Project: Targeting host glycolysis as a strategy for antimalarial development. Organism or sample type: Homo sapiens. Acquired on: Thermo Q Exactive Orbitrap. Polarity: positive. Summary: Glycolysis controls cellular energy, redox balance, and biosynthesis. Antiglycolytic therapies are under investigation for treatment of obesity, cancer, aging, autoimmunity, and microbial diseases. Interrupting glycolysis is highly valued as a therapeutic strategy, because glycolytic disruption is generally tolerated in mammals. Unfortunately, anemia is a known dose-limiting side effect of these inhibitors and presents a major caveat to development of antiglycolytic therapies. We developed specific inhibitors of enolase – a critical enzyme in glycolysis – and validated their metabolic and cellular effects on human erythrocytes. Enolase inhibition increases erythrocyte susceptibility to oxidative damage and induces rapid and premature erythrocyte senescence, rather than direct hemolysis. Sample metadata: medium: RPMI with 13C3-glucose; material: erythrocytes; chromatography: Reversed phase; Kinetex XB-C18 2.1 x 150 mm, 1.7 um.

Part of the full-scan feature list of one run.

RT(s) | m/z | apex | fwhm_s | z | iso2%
66 | 245.079 | 3.4e5 | 10 | - | -
66 | 122.920 | 3.3e5 | 5 | - | -
66 | 106.951 | 2.5e6 | 6 | - | -
66 | 255.136 | 7.3e5 | 8 | 1 | -
66 | 378.900 | 6.8e5 | 6 | - | -
66 | 209.009 | 5.9e5 | 5 | - | -
66 | 766.759 | 5.5e5 | 5 | - | -
66 | 446.888 | 4.5e5 | 5 | - | -
66 | 598.836 | 3.7e5 | 5 | - | -
67 | 242.925 | 6.4e6 | 6 | 1 | 7
67 | 494.809 | 6.1e6 | 5 | 1 | 29
67 | 410.848 | 5.7e6 | 5 | 1 | 21
67 | 189.160 | 4.5e6 | 5 | 1 | -
67 | 478.835 | 4.0e6 | 5 | 1 | 21
67 | 562.797 | 2.8e6 | 5 | 1 | 30
67 | 394.874 | 2.5e6 | 5 | 1 | 15
67 | 646.758 | 2.3e6 | 5 | 1 | 38
67 | 326.887 | 2.2e6 | 5 | - | -
67 | 630.784 | 1.7e6 | 5 | 1 | 31
67 | 546.823 | 1.7e6 | 5 | 1 | 24
67 | 462.861 | 1.7e6 | 5 | 1 | 15
67 | 714.745 | 1.6e6 | 5 | 1 | 38
67 | 287.162 | 1.4e6 | 10 | 1 | 8
67 | 746.693 | 1.3e6 | 4 | 1 | 56
67 | 798.707 | 1.3e6 | 5 | 1 | 43
67 | 782.733 | 1.0e6 | 4 | 1 | 37
67 | 698.771 | 1.0e6 | 5 | 1 | 32
67 | 614.810 | 8.7e5 | 5 | - | -
67 | 882.668 | 7.4e5 | 4 | - | -
67 | 530.849 | 6.9e5 | 5 | - | -
67 | 850.720 | 5.3e5 | 5 | - | -
67 | 310.913 | 5.3e5 | 6 | - | -
67 | 682.798 | 5.0e5 | 5 | - | -
67 | 884.667 | 3.9e5 | 3 | - | -
67 | 223.025 | 3.5e5 | 5 | - | -
68 | 122.925 | 5.2e7 | 6 | 1 | 15
68 | 274.873 | 2.8e7 | 5 | 1 | 22
68 | 290.847 | 1.6e7 | 5 | 1 | 29
68 | 258.899 | 1.6e7 | 5 | 1 | 15
68 | 206.886 | 1.2e7 | 5 | - | -
68 | 190.912 | 8.4e6 | 5 | 1 | 14
68 | 426.822 | 6.8e6 | 5 | 1 | 28
68 | 510.783 | 5.8e6 | 4 | 1 | 35
68 | 342.861 | 4.3e6 | 5 | 1 | 23
68 | 358.834 | 4.0e6 | 5 | 1 | 31
68 | 442.796 | 3.8e6 | 4 | 1 | 38
68 | 578.771 | 3.2e6 | 4 | 1 | 37
68 | 526.757 | 2.9e6 | 4 | - | -
68 | 208.884 | 2.6e6 | 5 | - | -
68 | 662.732 | 2.3e6 | 4 | 1 | 41
68 | 594.745 | 2.2e6 | 4 | 1 | 41
68 | 730.719 | 1.9e6 | 4 | 1 | 42
68 | 174.938 | 1.7e6 | 6 | - | -
68 | 678.706 | 1.3e6 | 4 | 1 | 52
68 | 528.756 | 1.2e6 | 4 | - | -
68 | 814.681 | 1.2e6 | 4 | 1 | 61
68 | 458.770 | 1.0e6 | 4 | - | -
68 | 866.694 | 8.1e5 | 4 | 1 | 41
68 | 610.719 | 8.0e5 | 4 | - | -
68 | 830.654 | 7.9e5 | 4 | 1 | 61
68 | 542.731 | 7.4e5 | 4 | - | -
68 | 374.809 | 6.3e5 | 4 | - | -
68 | 762.667 | 6.3e5 | 3 | - | -
68 | 294.843 | 5.4e5 | 5 | - | -
68 | 544.729 | 4.1e5 | 3 | - | -
68 | 278.869 | 4.1e5 | 5 | - | -
68 | 694.680 | 3.9e5 | 3 | - | -
68 | 764.666 | 3.8e5 | 3 | - | -
68 | 227.116 | 3.5e5 | 4 | - | -
68 | 126.921 | 3.3e5 | 5 | - | -
68 | 328.884 | 3.3e5 | 5 | - | -
68 | 216.015 | 3.1e5 | 6 | - | -
68 | 846.629 | 3.1e5 | 3 | - | -
68 | 166.951 | 3.1e5 | 5 | - | -
68 | 236.080 | 3.1e6 | 4 | 1 | 7
68 | 550.928 | 2.2e6 | 2 | - | -
68 | 84.912 | 1.3e6 | 7 | - | -
68 | 213.075 | 1.1e6 | 4 | - | -
68 | 235.057 | 8.7e5 | 5 | - | -
68 | 251.031 | 8.2e5 | 4 | - | -
68 | 86.909 | 5.9e5 | 8 | - | -
68 | 253.120 | 3.4e5 | 8 | - | -
68 | 246.181 | 3.3e5 | 4 | - | -
69 | 315.018 | 7.6e7 | 3 | 1 | 16
69 | 299.044 | 5.2e7 | 3 | 1 | 9
69 | 383.005 | 1.1e7 | 3 | - | -
69 | 398.979 | 9.9e6 | 2 | - | -
69 | 283.070 | 8.7e6 | 3 | 1 | -
69 | 591.072 | 5.5e6 | 2 | - | -
69 | 466.967 | 5.2e6 | 2 | - | -
69 | 450.992 | 5.0e6 | 2 | - | -
69 | 367.031 | 4.8e6 | 3 | - | -
69 | 534.954 | 2.6e6 | 2 | - | -
69 | 400.977 | 2.4e6 | 2 | - | -
69 | 482.941 | 2.1e6 | 2 | - | -
69 | 435.019 | 1.8e6 | 2 | - | -
69 | 357.249 | 1.8e6 | 3 | - | -
69 | 518.980 | 1.7e6 | 2 | - | -
69 | 593.070 | 1.6e6 | 2 | - | -
69 | 468.964 | 1.2e6 | 2 | - | -
69 | 281.056 | 1.2e6 | 3 | - | -
69 | 198.124 | 6.9e5 | 3 | - | -
69 | 265.112 | 6.8e5 | 2 | - | -
69 | 208.973 | 6.0e5 | 3 | - | -
70 | 277.062 | 3.7e8 | 3 | 1 | 10
70 | 261.088 | 1.2e8 | 3 | 1 | 4
70 | 477.205 | 9.3e7 | 2 | 1 | 8
70 | 104.108 | 2.0e7 | 3 | 1 | -
70 | 515.161 | 1.8e7 | 3 | 1 | 16
70 | 499.187 | 1.1e7 | 3 | 1 | -
70 | 175.119 | 1.1e7 | 4 | 1 | -
70 | 737.285 | 6.1e6 | 2 | - | -
70 | 575.098 | 5.2e6 | 3 | - | -
70 | 537.143 | 3.8e6 | 3 | - | -
70 | 179.128 | 3.5e6 | 3 | 2 | -
70 | 559.124 | 2.8e6 | 3 | - | -
70 | 553.117 | 2.8e6 | 3 | - | -
70 | 222.988 | 2.0e6 | 3 | - | -
70 | 200.068 | 1.7e6 | 3 | - | -
70 | 207.014 | 1.6e6 | 4 | - | -
70 | 521.169 | 1.5e6 | 3 | - | -
70 | 413.218 | 1.3e6 | 3 | - | -
70 | 577.096 | 1.1e6 | 3 | - | -
70 | 483.069 | 8.2e5 | 2 | - | -
70 | 69.265 | 6.7e5 | 3 | - | -
70 | 192.999 | 5.2e5 | 3 | - | -
70 | 292.017 | 3.9e5 | 3 | - | -
70 | 224.987 | 3.4e5 | 4 | - | -
70 | 157.134 | 3.2e5 | 3 | - | -
70 | 239.106 | 5.9e8 | 3 | 1 | 4
70 | 130.050 | 5.4e7 | 3 | 1 | -
70 | 162.113 | 3.9e7 | 3 | 1 | -
70 | 79.022 | 3.5e7 | 3 | - | -
70 | 385.175 | 2.4e7 | 3 | - | -
70 | 90.056 | 1.5e7 | 4 | - | -
70 | 185.032 | 8.6e6 | 3 | - | -
70 | 133.061 | 7.3e6 | 3 | - | -
70 | 169.058 | 6.1e6 | 3 | - | -
70 | 106.050 | 5.9e6 | 3 | - | -
70 | 296.066 | 4.8e6 | 3 | - | -
70 | 148.080 | 4.7e6 | 3 | 1 | -
70 | 258.110 | 3.8e6 | 3 | - | -
70 | 240.104 | 3.4e6 | 3 | - | -
70 | 371.159 | 2.8e6 | 3 | - | -
70 | 76.040 | 2.7e6 | 3 | - | -
70 | 280.092 | 2.1e6 | 3 | - | -
70 | 407.157 | 1.8e6 | 3 | - | -
70 | 214.059 | 1.7e6 | 2 | - | -
70 | 101.072 | 1.6e6 | 3 | - | -
70 | 185.129 | 1.2e6 | 3 | - | -
70 | 184.095 | 1.1e6 | 2 | - | -
70 | 171.017 | 9.3e5 | 3 | - | -
70 | 151.048 | 9.3e5 | 3 | - | -
70 | 155.043 | 7.8e5 | 3 | - | -
70 | 152.038 | 6.5e5 | 3 | - | -
70 | 76.077 | 5.8e5 | 3 | - | -
70 | 187.030 | 5.8e5 | 3 | - | -
70 | 191.040 | 4.6e5 | 3 | - | -
70 | 88.077 | 4.0e5 | 3 | - | -
70 | 295.026 | 3.7e5 | 3 | - | -
71 | 206.063 | 6.6e7 | 3 | 1 | -
71 | 203.053 | 6.1e7 | 3 | 1 | -
71 | 222.037 | 3.6e7 | 3 | 1 | 7
71 | 219.027 | 3.1e7 | 3 | 1 | 7
71 | 140.068 | 2.6e7 | 3 | - | -
71 | 120.066 | 8.8e6 | 3 | - | -
71 | 131.118 | 8.5e6 | 8 | - | -
71 | 74.061 | 7.8e6 | 3 | - | -
71 | 84.045 | 6.9e6 | 4 | - | -
71 | 176.103 | 5.1e6 | 3 | - | -
71 | 159.077 | 4.4e6 | 3 | - | -
71 | 102.056 | 2.5e6 | 3 | - | -
71 | 242.642 | 2.3e6 | 3 | 2 | -
71 | 230.114 | 2.1e6 | 3 | - | -
71 | 444.161 | 2.0e6 | 3 | - | -
71 | 149.024 | 2.0e6 | 3 | - | -
71 | 441.151 | 1.8e6 | 3 | - | -
71 | 126.022 | 1.8e6 | 4 | - | -
71 | 83.061 | 1.8e6 | 3 | - | -
71 | 113.108 | 1.6e6 | 4 | - | -
71 | 184.073 | 1.5e6 | 3 | - | -
71 | 198.085 | 1.2e6 | 3 | - | -
71 | 163.978 | 1.2e6 | 3 | - | -
71 | 148.004 | 1.1e6 | 3 | - | -
71 | 86.061 | 1.0e6 | 3 | - | -
71 | 87.056 | 7.4e5 | 3 | - | -
71 | 114.055 | 7.4e5 | 3 | - | -
71 | 229.088 | 7.1e5 | 2 | - | -
71 | 158.963 | 6.9e5 | 8 | - | -
71 | 299.020 | 5.0e5 | 3 | - | -
71 | 101.060 | 4.5e5 | 3 | - | -
71 | 223.634 | 4.4e5 | 3 | - | -
71 | 115.076 | 4.3e5 | 3 | - | -
71 | 135.102 | 3.9e5 | 3 | - | -
71 | 102.092 | 3.8e5 | 3 | - | -
71 | 475.091 | 3.8e5 | 3 | - | -
71 | 127.087 | 3.7e5 | 3 | - | -
71 | 199.169 | 3.7e5 | 3 | - | -
71 | 94.066 | 3.2e5 | 3 | - | -
71 | 136.022 | 3.1e5 | 3 | - | -
72 | 132.077 | 4.9e8 | 3 | 1 | -
72 | 118.087 | 2.0e8 | 3 | 1 | -
72 | 156.042 | 5.4e7 | 3 | 1 | -
72 | 129.066 | 1.6e7 | 3 | 1 | -
72 | 146.118 | 1.6e7 | 3 | 1 | -
72 | 170.033 | 7.8e6 | 3 | - | -
72 | 133.074 | 5.6e6 | 3 | - | -
72 | 114.067 | 4.4e6 | 3 | - | -
72 | 154.059 | 2.8e6 | 3 | - | -
72 | 160.097 | 2.5e6 | 3 | - | -
72 | 249.156 | 2.5e6 | 3 | - | -
72 | 136.048 | 1.9e6 | 2 | - | -
72 | 273.121 | 1.9e6 | 3 | - | -
72 | 263.074 | 1.4e6 | 3 | - | -
72 | 85.029 | 1.4e6 | 3 | - | -
72 | 104.071 | 1.4e6 | 4 | - | -
72 | 279.048 | 1.3e6 | 3 | - | -
72 | 119.084 | 7.5e5 | 3 | - | -
72 | 191.103 | 6.9e5 | 4 | - | -
72 | 152.022 | 6.6e5 | 3 | - | -
72 | 198.053 | 4.3e5 | 3 | - | -
72 | 111.117 | 4.2e5 | 3 | - | -
72 | 128.071 | 4.1e5 | 5 | - | -
72 | 116.071 | 7.9e7 | 3 | 1 | -
72 | 204.123 | 4.2e7 | 4 | 1 | -
72 | 160.133 | 1.7e7 | 3 | 1 | -
72 | 70.066 | 5.1e6 | 3 | - | -
72 | 260.053 | 4.1e6 | 3 | - | -
72 | 244.079 | 2.4e6 | 2 | - | -
72 | 422.106 | 1.6e6 | 2 | - | -
72 | 370.176 | 1.4e6 | 3 | - | -
72 | 242.079 | 6.0e5 | 3 | - | -
73 | 81.018 | 1.6e8 | 3 | - | -
73 | 123.056 | 5.2e7 | 2 | 1 | -
73 | 144.102 | 1.7e7 | 2 | - | -
73 | 241.155 | 1.6e7 | 3 | 1 | -
73 | 72.082 | 1.4e7 | 3 | - | -
73 | 192.160 | 6.6e6 | 3 | 1 | -
73 | 182.058 | 5.4e6 | 3 | - | -
73 | 366.513 | 3.2e6 | 2 | - | -
73 | 203.139 | 2.9e6 | 3 | - | -
73 | 134.027 | 2.8e6 | 2 | - | -
73 | 205.119 | 2.8e6 | 3 | - | -
73 | 262.129 | 2.6e6 | 3 | - | -
73 | 186.113 | 2.4e6 | 3 | - | -
73 | 186.106 | 2.2e6 | 2 | - | -
73 | 268.052 | 2.1e6 | 2 | - | -
73 | 249.494 | 1.7e6 | 2 | - | -
73 | 468.195 | 1.6e6 | 2 | - | -
73 | 188.128 | 1.6e6 | 3 | - | -
73 | 174.149 | 1.2e6 | 3 | - | -
73 | 363.836 | 1.2e6 | 2 | - | -
73 | 194.118 | 1.1e6 | 4 | - | -
73 | 214.141 | 1.0e6 | 3 | - | -
73 | 189.123 | 9.7e5 | 3 | - | -
73 | 175.108 | 9.5e5 | 4 | - | -
73 | 464.517 | 9.2e5 | 2 | - | -
73 | 172.133 | 8.1e5 | 4 | - | -
73 | 196.100 | 7.2e5 | 2 | - | -
73 | 176.128 | 6.7e5 | 3 | - | -
73 | 132.102 | 3.1e8 | 2 | 1 | -
73 | 101.004 | 1.6e8 | 6 | 1 | 5
73 | 86.097 | 8.8e7 | 2 | 1 | -
73 | 182.081 | 3.4e7 | 2 | 1 | 6
73 | 150.058 | 2.9e7 | 2 | 1 | -
73 | 116.977 | 2.5e7 | 5 | 1 | 7
73 | 414.215 | 2.1e7 | 8 | 1 | 7
73 | 166.086 | 2.0e7 | 3 | 1 | -
73 | 120.081 | 1.9e7 | 2 | 1 | -
73 | 179.017 | 1.5e7 | 4 | 1 | 9
73 | 230.096 | 1.4e7 | 2 | 1 | 5
73 | 136.076 | 1.3e7 | 2 | - | -
73 | 218.139 | 1.2e7 | 2 | - | -
73 | 366.179 | 1.0e7 | 2 | - | -
73 | 229.155 | 9.8e6 | 3 | 1 | -
73 | 779.519 | 8.7e6 | 2 | - | -
73 | 779.428 | 8.6e6 | 2 | - | -
73 | 165.055 | 8.3e6 | 2 | - | -
73 | 714.643 | 8.3e6 | 2 | - | -
73 | 714.726 | 7.6e6 | 2 | - | -
73 | 210.116 | 7.3e6 | 2 | - | -
73 | 123.044 | 6.6e6 | 2 | - | -
73 | 779.701 | 6.4e6 | 2 | - | -
73 | 375.224 | 6.4e6 | 2 | - | -
73 | 133.032 | 6.2e6 | 2 | - | -
73 | 857.270 | 5.6e6 | 2 | - | -
73 | 714.559 | 5.5e6 | 2 | 2 | -
73 | 366.012 | 5.5e6 | 2 | 3 | -
73 | 137.046 | 5.4e6 | 2 | - | -
73 | 779.610 | 5.0e6 | 2 | - | -
73 | 857.470 | 5.0e6 | 2 | - | -
73 | 300.278 | 4.9e6 | 2 | 2 | -
73 | 857.370 | 4.7e6 | 2 | - | -
73 | 439.213 | 4.6e6 | 2 | - | -
73 | 779.791 | 4.4e6 | 2 | - | -
73 | 779.336 | 3.4e6 | 3 | - | -
73 | 714.893 | 3.4e6 | 3 | - | -
73 | 507.354 | 3.3e6 | 2 | - | -
73 | 439.414 | 3.3e6 | 2 | - | -
73 | 714.475 | 3.2e6 | 2 | 3 | -
73 | 246.091 | 3.1e6 | 2 | - | -
73 | 153.139 | 2.7e6 | 2 | - | -
73 | 147.044 | 2.6e6 | 2 | - | -
73 | 779.882 | 2.6e6 | 2 | - | -
73 | 444.812 | 2.6e6 | 2 | - | -
73 | 779.247 | 2.6e6 | 2 | - | -
73 | 104.053 | 2.5e6 | 2 | - | -
73 | 714.977 | 2.4e6 | 2 | - | -
73 | 249.243 | 2.3e6 | 2 | - | -
73 | 119.050 | 2.3e6 | 2 | - | -
73 | 439.013 | 2.3e6 | 3 | - | -
73 | 445.013 | 1.9e6 | 2 | - | -
73 | 262.165 | 1.9e6 | 2 | - | -
73 | 714.392 | 1.8e6 | 2 | - | -
73 | 659.903 | 1.7e6 | 3 | - | -
73 | 364.087 | 1.6e6 | 2 | - | -
73 | 659.593 | 1.6e6 | 2 | - | -
73 | 444.612 | 1.6e6 | 2 | - | -
73 | 102.003 | 1.5e6 | 3 | - | -
73 | 439.614 | 1.5e6 | 3 | - | -
73 | 779.974 | 1.5e6 | 2 | - | -
73 | 319.304 | 1.5e6 | 2 | - | -
73 | 215.139 | 1.5e6 | 2 | - | -
73 | 659.671 | 1.4e6 | 2 | - | -
73 | 319.505 | 1.4e6 | 2 | - | -
73 | 659.747 | 1.3e6 | 3 | - | -
73 | 291.271 | 1.2e6 | 2 | - | -
73 | 157.028 | 1.2e6 | 2 | - | -
73 | 660.055 | 1.1e6 | 4 | - | -
73 | 142.030 | 1.1e6 | 3 | - | -
73 | 291.471 | 1.0e6 | 2 | - | -
73 | 219.134 | 9.7e5 | 2 | - | -
73 | 368.590 | 9.4e5 | 4 | - | -
73 | 277.105 | 8.8e5 | 2 | - | -
73 | 225.010 | 8.5e5 | 6 | - | -
73 | 213.142 | 8.3e5 | 8 | - | -
73 | 464.767 | 7.2e5 | 2 | - | -
73 | 411.385 | 6.0e5 | 3 | - | -
73 | 548.765 | 5.0e5 | 4 | - | -
73 | 614.357 | 4.9e5 | 2 | - | -
73 | 419.795 | 4.2e5 | 2 | - | -
74 | 80.021 | 2.8e7 | 3 | - | -
74 | 857.170 | 1.8e6 | 4 | 2 | -
74 | 659.979 | 1.0e6 | 4 | - | -
74 | 261.110 | 5.9e5 | 5 | - | -
75 | 79.022 | 3.9e9 | 6 | - | -
75 | 168.020 | 7.3e5 | 11 | - | -
75 | 157.046 | 4.8e5 | 6 | - | -
75 | 398.242 | 4.4e6 | 7 | 1 | -
75 | 225.030 | 6.2e5 | 4 | - | -
75 | 522.328 | 4.4e5 | 4 | - | -
75 | 209.056 | 4.4e5 | 3 | - | -
76 | 130.050 | 1.2e7 | 8 | - | -
76 | 188.071 | 1.0e7 | 7 | 1 | -
76 | 205.097 | 5.7e6 | 7 | 1 | -
76 | 789.467 | 3.5e6 | 8 | 1 | 16
76 | 773.494 | 1.5e6 | 6 | 1 | -
76 | 271.974 | 1.0e6 | 7 | - | -
76 | 160.034 | 1.0e6 | 7 | - | -
76 | 146.060 | 9.0e5 | 6 | - | -
76 | 240.556 | 6.0e5 | 3 | - | -
76 | 203.223 | 4.5e5 | 3 | - | -
76 | 144.081 | 3.8e5 | 5 | - | -
77 | 376.259 | 8.5e6 | 9 | 1 | -
77 | 285.100 | 1.3e6 | 5 | - | -
77 | 189.532 | 1.1e6 | 5 | - | -
77 | 386.159 | 8.8e5 | 6 | - | -
77 | 311.996 | 6.2e5 | 4 | - | -
77 | 454.273 | 4.0e5 | 6 | - | -
77 | 247.144 | 4.3e6 | 7 | - | -
77 | 120.048 | 2.1e6 | 12 | - | -
77 | 159.040 | 1.1e6 | 14 | - | -
77 | 145.488 | 9.2e5 | 8 | - | -
77 | 299.978 | 4.0e5 | 6 | - | -
78 | 393.020 | 2.7e6 | 7 | - | -
78 | 157.029 | 1.6e6 | 19 | - | -
78 | 269.968 | 1.3e6 | 9 | - | -
78 | 191.954 | 1.0e6 | 6 | - | -
78 | 193.961 | 9.2e5 | 6 | 1 | -
78 | 372.144 | 4.2e5 | 3 | - | -
78 | 79.022 | 4.2e9 | 6 | - | -
78 | 81.018 | 2.1e8 | 6 | - | -
78 | 390.010 | 2.6e6 | 6 | - | -
78 | 185.993 | 1.3e6 | 11 | - | -
78 | 192.962 | 4.6e5 | 3 | - | -
79 | 148.060 | 4.0e7 | 6 | 1 | 1
79 | 144.988 | 3.4e7 | 6 | - | -
79 | 393.286 | 4.1e6 | 7 | 1 | -
79 | 145.986 | 3.8e6 | 6 | - | -
79 | 146.986 | 3.4e6 | 5 | - | -
79 | 143.990 | 2.4e6 | 6 | - | -
79 | 126.494 | 1.3e6 | 6 | - | -
79 | 105.981 | 1.1e6 | 7 | - | -
79 | 129.013 | 1.1e6 | 7 | - | -
79 | 523.313 | 1.0e6 | 5 | - | -
79 | 112.051 | 7.7e5 | 6 | - | -
79 | 161.027 | 6.2e5 | 7 | - | -
79 | 315.006 | 5.6e5 | 6 | - | -
79 | 154.990 | 5.5e5 | 6 | - | -
79 | 149.526 | 5.0e5 | 3 | - | -
